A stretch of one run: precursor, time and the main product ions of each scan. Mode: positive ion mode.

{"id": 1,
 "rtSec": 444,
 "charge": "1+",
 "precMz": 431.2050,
 "productMz": [107.0859, 109.0649, 121.1016, 123.0807, 133.1015, 135.0809, 145.1011, 147.0801, 149.0963, 151.0754, 159.1166, 161.0964, 177.0919, 367.2264, 395.2226, 413.1912, 413.2398, 431.2004],
 "height": [114, 113, 110, 111, 126, 119, 120, 102, 120, 90, 98, 125, 98, 95, 123, 148, 215, 999]}

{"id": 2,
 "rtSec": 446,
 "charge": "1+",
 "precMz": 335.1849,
 "productMz": [107.0858, 109.0654, 111.0807, 119.0858, 123.0806, 133.1013, 135.0802, 159.1171, 163.0755, 257.1539, 271.1692, 289.1786, 299.1644, 299.2002, 317.1746, 317.2105, 318.1777, 335.1840],
 "height": [392, 271, 230, 259, 242, 238, 267, 224, 233, 257, 302, 265, 288, 237, 628, 232, 250, 999]}

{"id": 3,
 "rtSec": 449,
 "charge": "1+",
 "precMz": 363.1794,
 "productMz": [95.0860, 107.0859, 109.0652, 123.0807, 145.1016, 159.1168, 171.1170, 285.1485, 299.1646, 303.1595, 317.1746, 322.1092, 327.1580, 327.1954, 345.1693, 345.2069, 346.1706, 363.1773],
 "height": [149, 210, 168, 152, 175, 154, 147, 149, 163, 180, 175, 150, 218, 219, 380, 292, 202, 999]}

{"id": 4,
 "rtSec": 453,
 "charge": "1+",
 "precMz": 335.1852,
 "productMz": [107.0859, 119.0857, 121.1013, 123.0806, 135.0804, 145.1011, 149.0962, 159.1170, 187.1116, 229.1590, 271.1694, 289.1794, 299.1644, 299.2003, 317.1377, 317.1745, 317.2116, 335.1839],
 "height": [286, 241, 268, 295, 274, 232, 234, 307, 254, 275, 490, 338, 446, 324, 270, 788, 324, 999]}

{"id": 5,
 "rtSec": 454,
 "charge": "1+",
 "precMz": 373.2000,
 "productMz": [95.0496, 95.0860, 107.0858, 109.0651, 119.0858, 133.1016, 135.0812, 145.1013, 157.1015, 171.1170, 173.0963, 309.1847, 313.1800, 327.1953, 355.1524, 355.1902, 355.2284, 373.1995],
 "height": [52, 53, 44, 51, 43, 40, 44, 48, 43, 41, 47, 58, 53, 59, 51, 170, 58, 999]}

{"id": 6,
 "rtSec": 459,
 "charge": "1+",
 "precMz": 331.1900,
 "productMz": [95.0860, 107.0857, 119.0857, 123.0805, 135.0808, 157.1011, 173.0965, 177.0896, 211.1118, 253.1593, 267.1743, 271.1698, 285.1490, 285.1849, 295.1694, 313.1436, 313.1796, 331.1889],
 "height": [55, 87, 69, 56, 64, 59, 58, 65, 58, 53, 80, 65, 71, 128, 101, 78, 266, 999]}

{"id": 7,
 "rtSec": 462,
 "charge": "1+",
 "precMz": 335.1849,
 "productMz": [81.0706, 95.0861, 107.0860, 119.0858, 121.1015, 123.0808, 133.1012, 135.0801, 149.0963, 159.1170, 163.1120, 257.1535, 271.1691, 289.1798, 299.1643, 317.1746, 317.2109, 335.1840],
 "height": [263, 280, 286, 248, 379, 283, 337, 314, 259, 272, 251, 251, 419, 393, 298, 853, 308, 999]}

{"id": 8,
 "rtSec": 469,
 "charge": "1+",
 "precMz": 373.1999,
 "productMz": [81.0705, 107.0858, 115.0758, 119.0860, 121.1016, 123.0808, 135.0804, 159.1172, 173.0962, 295.1696, 309.1853, 313.1799, 327.1973, 337.1812, 355.1523, 355.1901, 355.2280, 373.1996],
 "height": [45, 72, 114, 54, 42, 45, 49, 66, 43, 44, 70, 41, 53, 54, 51, 180, 64, 999]}

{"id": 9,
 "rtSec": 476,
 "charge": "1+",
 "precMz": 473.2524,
 "productMz": [93.0704, 95.0859, 105.0703, 107.0860, 109.1018, 119.0857, 121.0650, 123.0809, 133.1013, 135.0805, 149.0960, 157.1007, 175.1120, 187.1121, 189.1273, 215.1061, 229.1218, 455.2418],
 "height": [542, 563, 560, 681, 572, 908, 503, 571, 945, 578, 496, 694, 565, 513, 617, 531, 560, 999]}

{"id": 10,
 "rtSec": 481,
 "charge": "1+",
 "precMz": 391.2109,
 "productMz": [81.0704, 93.0704, 107.0860, 109.0651, 119.0859, 121.1016, 123.0807, 133.1018, 135.0806, 149.0234, 149.0960, 161.0962, 167.0332, 327.1956, 355.1895, 373.2000, 373.2388, 391.2089],
 "height": [96, 109, 113, 106, 97, 89, 99, 94, 104, 999, 100, 99, 93, 130, 163, 253, 91, 600]}

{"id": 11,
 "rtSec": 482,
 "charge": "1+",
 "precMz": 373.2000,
 "productMz": [93.0706, 97.0652, 107.0861, 109.1017, 119.0859, 123.0807, 133.1015, 135.0808, 309.1850, 311.1998, 313.1804, 327.1952, 327.2320, 337.1790, 337.2171, 355.1519, 355.1907, 373.1996],
 "height": [41, 41, 63, 55, 42, 40, 46, 46, 57, 37, 64, 86, 38, 61, 47, 50, 162, 999]}

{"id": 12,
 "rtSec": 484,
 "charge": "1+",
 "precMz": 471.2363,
 "productMz": [93.0703, 95.0496, 95.0861, 107.0860, 109.0655, 119.0860, 121.1018, 135.0810, 145.1008, 147.0809, 149.0962, 157.1015, 159.1172, 161.0966, 171.1166, 173.0964, 217.1225, 471.2357],
 "height": [60, 64, 66, 82, 78, 103, 81, 101, 59, 60, 61, 54, 64, 88, 61, 60, 59, 999]}

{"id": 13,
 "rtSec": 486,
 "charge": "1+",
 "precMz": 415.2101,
 "productMz": [81.0704, 93.0701, 105.0704, 107.0858, 119.0854, 121.1013, 123.0804, 133.1012, 135.1172, 145.1012, 157.1011, 159.1171, 161.0957, 163.1118, 374.2022, 397.1980, 397.2384, 415.2088],
 "height": [67, 59, 71, 70, 63, 75, 63, 66, 68, 69, 68, 73, 73, 75, 63, 156, 103, 999]}

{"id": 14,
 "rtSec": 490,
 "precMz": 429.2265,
 "productMz": [93.0704, 95.0857, 105.0703, 107.0859, 109.1016, 119.0860, 123.0806, 135.0804, 145.1011, 149.0961, 159.1169, 161.0964, 175.1119, 201.1272, 385.1985, 393.2044, 411.2173, 429.2317],
 "height": [87, 90, 84, 92, 86, 89, 94, 85, 97, 86, 89, 99, 85, 84, 104, 87, 135, 999]}

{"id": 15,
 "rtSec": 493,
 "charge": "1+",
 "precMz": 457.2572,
 "productMz": [93.0703, 95.0858, 105.0705, 109.0653, 109.1015, 119.0858, 121.1013, 133.1014, 135.0806, 145.1015, 147.1169, 149.0961, 159.1166, 161.0960, 175.1124, 421.2344, 439.2473, 457.2607],
 "height": [153, 124, 139, 120, 186, 136, 157, 153, 124, 143, 127, 147, 119, 127, 133, 120, 198, 999]}

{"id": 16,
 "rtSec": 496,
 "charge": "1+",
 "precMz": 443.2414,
 "productMz": [93.0705, 95.0862, 105.0704, 107.0860, 109.0655, 119.0861, 121.1017, 133.1012, 135.0809, 145.1013, 147.1170, 149.0963, 159.1169, 161.0966, 173.1329, 175.1120, 189.0914, 425.2319],
 "height": [810, 682, 519, 603, 538, 771, 616, 665, 580, 558, 453, 635, 580, 550, 547, 557, 489, 999]}

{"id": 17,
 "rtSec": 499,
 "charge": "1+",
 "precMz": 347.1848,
 "productMz": [93.0703, 95.0861, 107.0860, 109.1013, 119.0860, 135.0805, 145.1015, 149.0961, 241.1591, 269.1537, 283.1697, 287.1640, 301.1802, 311.1638, 311.2010, 329.1745, 329.2113, 347.1835],
 "height": [94, 119, 108, 124, 108, 143, 98, 97, 101, 122, 190, 386, 217, 161, 106, 424, 170, 999]}

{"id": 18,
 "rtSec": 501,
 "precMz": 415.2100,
 "productMz": [81.0704, 93.0704, 95.0861, 107.0861, 109.1015, 119.0857, 121.1019, 131.0853, 133.1011, 145.1012, 159.1170, 161.0962, 189.1277, 369.2060, 379.2267, 397.1964, 397.2440, 415.2084],
 "height": [65, 86, 70, 87, 63, 86, 71, 58, 75, 86, 75, 60, 74, 57, 94, 130, 126, 999]}

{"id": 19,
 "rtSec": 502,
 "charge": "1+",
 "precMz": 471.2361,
 "productMz": [87.0446, 95.0862, 105.0703, 107.0860, 109.1015, 119.0855, 121.1016, 123.0807, 133.1011, 147.1168, 156.1022, 159.1167, 161.0962, 171.1169, 173.0963, 175.1118, 453.2649, 471.2338],
 "height": [110, 86, 85, 141, 113, 138, 106, 80, 83, 83, 116, 86, 109, 88, 81, 127, 110, 999]}

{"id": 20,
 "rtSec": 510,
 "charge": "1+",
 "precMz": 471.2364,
 "productMz": [87.0448, 93.0703, 95.0863, 105.0702, 107.0859, 121.1013, 123.0810, 131.0860, 133.1015, 137.0963, 145.1014, 159.1170, 161.0965, 171.1172, 199.1123, 453.2166, 453.2659, 471.2310],
 "height": [164, 70, 76, 81, 85, 147, 70, 73, 82, 73, 93, 83, 89, 83, 75, 75, 103, 999]}

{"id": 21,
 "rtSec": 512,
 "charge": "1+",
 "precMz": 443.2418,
 "productMz": [81.0705, 93.0704, 95.0861, 105.0702, 107.0860, 109.0654, 119.0860, 121.1013, 123.0806, 133.1013, 145.1016, 159.1172, 163.1123, 175.1121, 407.2223, 425.2300, 425.2747, 443.2482],
 "height": [90, 77, 100, 93, 103, 91, 91, 115, 77, 82, 124, 92, 84, 104, 82, 84, 81, 999]}

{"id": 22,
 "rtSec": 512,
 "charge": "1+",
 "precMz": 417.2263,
 "productMz": [107.0860, 109.1017, 119.0859, 121.1015, 133.1015, 135.0805, 145.1013, 147.1164, 149.0963, 157.1015, 159.1171, 161.0964, 163.1122, 381.2045, 381.2439, 399.2148, 399.2557, 417.2256],
 "height": [232, 133, 195, 148, 150, 133, 152, 124, 130, 119, 146, 117, 121, 113, 138, 271, 160, 999]}

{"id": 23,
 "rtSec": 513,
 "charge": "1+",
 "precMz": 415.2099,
 "productMz": [95.0859, 107.0859, 109.1016, 119.0859, 121.1015, 123.0805, 133.1014, 145.1008, 149.0962, 157.1014, 163.1117, 173.0960, 351.1959, 374.2013, 379.2280, 397.1987, 397.2430, 415.2083],
 "height": [87, 151, 85, 100, 94, 88, 87, 88, 77, 78, 115, 78, 85, 79, 80, 127, 145, 999]}

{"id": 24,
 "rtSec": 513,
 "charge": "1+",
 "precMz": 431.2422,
 "productMz": [93.0704, 95.0862, 109.1019, 119.0861, 121.0652, 121.1016, 133.1014, 135.0806, 145.1013, 159.1171, 165.0914, 173.0962, 175.1124, 187.1119, 367.2260, 395.2215, 413.2299, 431.2480],
 "height": [151, 143, 128, 222, 122, 154, 128, 162, 187, 175, 115, 122, 146, 118, 112, 162, 232, 999]}

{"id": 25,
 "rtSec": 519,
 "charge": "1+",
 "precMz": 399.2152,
 "productMz": [81.0705, 93.0704, 95.0858, 105.0701, 107.0858, 119.0855, 121.1014, 133.1016, 145.1012, 149.0963, 159.1170, 173.1329, 185.1329, 353.2115, 381.1665, 381.2064, 381.2430, 399.2148],
 "height": [50, 57, 68, 66, 56, 71, 55, 55, 74, 61, 78, 53, 50, 53, 81, 136, 59, 999]}

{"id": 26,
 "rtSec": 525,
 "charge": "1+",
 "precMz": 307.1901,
 "productMz": [95.0858, 99.0446, 107.0860, 109.1016, 119.0858, 121.1014, 123.0806, 133.1011, 137.0959, 145.1012, 173.1329, 183.1018, 243.1742, 247.1698, 261.1852, 271.1692, 289.1799, 307.1886],
 "height": [264, 276, 255, 372, 269, 247, 320, 246, 251, 258, 247, 257, 288, 296, 315, 375, 781, 999]}

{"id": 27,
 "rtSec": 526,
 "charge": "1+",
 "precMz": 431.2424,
 "productMz": [95.0860, 99.0443, 105.0701, 107.0858, 109.1015, 119.0857, 121.1013, 123.0804, 133.1014, 145.1011, 147.1168, 157.1014, 159.1168, 161.0964, 201.1279, 395.2212, 413.2327, 431.2476],
 "height": [173, 127, 125, 195, 137, 158, 158, 126, 164, 138, 124, 126, 150, 151, 129, 167, 264, 999]}

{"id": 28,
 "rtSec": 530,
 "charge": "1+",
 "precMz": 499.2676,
 "productMz": [81.0706, 95.0859, 107.0861, 109.1013, 111.0809, 119.0861, 121.1014, 137.0963, 145.1012, 147.1169, 159.1169, 161.0960, 173.1324, 203.1071, 453.2618, 463.2465, 481.2923, 499.2679],
 "height": [125, 136, 204, 98, 126, 120, 175, 102, 114, 101, 132, 116, 111, 107, 95, 113, 192, 999]}

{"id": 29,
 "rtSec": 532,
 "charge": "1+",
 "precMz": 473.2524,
 "productMz": [81.0705, 95.0859, 107.0860, 109.1015, 111.0807, 119.0858, 121.1015, 123.0805, 133.1015, 135.0807, 135.1165, 145.1012, 149.0964, 159.1168, 161.0964, 191.1068, 455.2394, 473.2502],
 "height": [110, 162, 170, 125, 108, 124, 149, 115, 161, 130, 99, 145, 118, 122, 93, 116, 139, 999]}

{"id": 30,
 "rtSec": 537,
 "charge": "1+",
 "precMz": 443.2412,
 "productMz": [81.0704, 93.0705, 95.0861, 105.0700, 107.0859, 109.1016, 119.0858, 121.0648, 121.1015, 133.1016, 145.1014, 147.1169, 157.1017, 161.0962, 175.1123, 407.2606, 425.2277, 443.2411],
 "height": [86, 77, 92, 92, 154, 81, 143, 76, 115, 140, 118, 95, 110, 77, 92, 88, 164, 999]}

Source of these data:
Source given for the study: environmental samples
MS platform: Q Exactive
Preparation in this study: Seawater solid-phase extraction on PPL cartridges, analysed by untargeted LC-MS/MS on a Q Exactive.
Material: coastal sea water DOM
Extract: PPL solid-phase extraction
Data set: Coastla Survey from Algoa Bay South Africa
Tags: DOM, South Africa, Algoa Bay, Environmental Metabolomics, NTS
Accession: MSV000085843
